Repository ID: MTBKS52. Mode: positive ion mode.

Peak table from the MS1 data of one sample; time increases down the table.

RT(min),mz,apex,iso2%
12.45,141.964,7.3e1,-
12.45,108.961,1.3e1,-
12.46,139.024,1.0e1,-
12.46,101.009,5.1e0,-
12.46,112.520,4.1e1,-
12.48,243.884,1.2e1,-
12.50,165.991,4.3e1,-
12.50,128.943,8.3e0,-
12.51,110.022,6.9e1,-
12.51,101.070,2.7e1,-
12.52,113.017,3.6e1,-
12.52,109.525,9.0e0,-
12.52,274.894,8.1e0,-
12.52,200.993,1.0e1,-
12.53,101.014,1.4e1,-
12.54,111.524,6.4e1,-
12.54,154.971,6.4e1,-
12.55,145.963,2.0e1,-
12.55,128.954,1.6e1,-
12.57,223.996,9.0e1,-
12.57,158.967,8.7e1,-
12.58,110.533,6.1e0,-
12.59,183.976,2.0e1,-
12.59,108.035,7.1e0,-
12.60,110.516,6.1e0,-
12.61,517.395,2.8e1,-
12.61,174.958,9.1e0,-
12.62,125.971,2.7e1,-
12.62,101.509,1.0e1,-
12.63,119.016,1.0e1,-
12.63,111.583,6.1e0,-
12.64,112.517,4.1e1,-
12.64,130.969,1.6e1,-
12.65,112.525,3.3e1,-
12.66,155.964,1.1e1,-
12.68,125.967,2.4e1,-
12.70,158.011,1.7e1,-
12.70,282.917,1.2e1,-
12.70,256.896,1.0e1,-
12.71,140.959,3.4e1,-
12.71,272.912,7.1e0,-
12.72,143.971,5.7e1,-
12.72,108.018,1.3e1,-
12.73,186.981,7.6e1,-
12.73,115.965,1.7e1,-
12.74,139.990,5.0e1,-
12.74,407.343,6.1e0,-
12.75,112.523,3.9e1,-
12.75,101.075,3.2e1,-
12.75,140.989,2.0e1,-
12.78,113.016,4.0e1,-
12.79,154.978,6.4e1,-
12.79,113.962,2.5e1,-
12.79,224.988,2.1e1,-
12.79,165.982,3.9e1,-
12.79,385.300,2.6e1,-
12.79,158.010,1.7e1,-
12.79,153.979,1.7e1,-
12.80,126.975,2.2e1,-
12.81,223.990,8.2e1,-
12.82,186.970,6.9e1,-
12.82,158.005,1.2e1,-
12.82,101.515,1.1e1,-
12.83,141.007,3.3e1,-
12.84,100.512,6.5e1,-
12.85,158.966,7.5e1,-
12.86,154.973,7.1e1,-
12.87,113.968,3.3e1,-
12.87,183.988,1.5e1,-
12.88,407.352,9.9e0,-
12.89,113.019,4.4e1,-
12.89,100.013,1.5e1,-
12.90,182.972,9.8e1,-
12.90,110.019,5.9e1,-
12.91,141.965,6.6e1,-
12.91,110.522,1.6e1,-
12.92,236.976,5.1e0,-
12.93,153.956,1.1e1,-
12.94,110.021,7.2e1,-
12.94,158.017,1.0e1,-
12.94,896.525,9.1e0,-
12.95,128.954,8.9e0,-
12.96,186.983,8.9e1,-
12.96,113.020,4.3e1,-
12.96,429.371,1.7e1,-
12.96,183.975,1.7e1,-
12.98,243.886,1.7e1,-
12.98,895.535,1.5e1,-
12.99,154.975,8.1e1,-
12.99,115.967,1.3e1,-
12.99,119.013,1.1e1,-
13.00,172.993,9.4e0,-
13.01,108.030,1.4e1,-
13.01,110.531,1.1e1,-
13.02,141.003,3.6e1,-
13.02,258.888,9.1e0,-
13.03,100.511,5.5e1,-
13.03,165.982,3.2e1,-
13.05,185.985,1.7e1,-
13.05,101.085,1.6e1,-
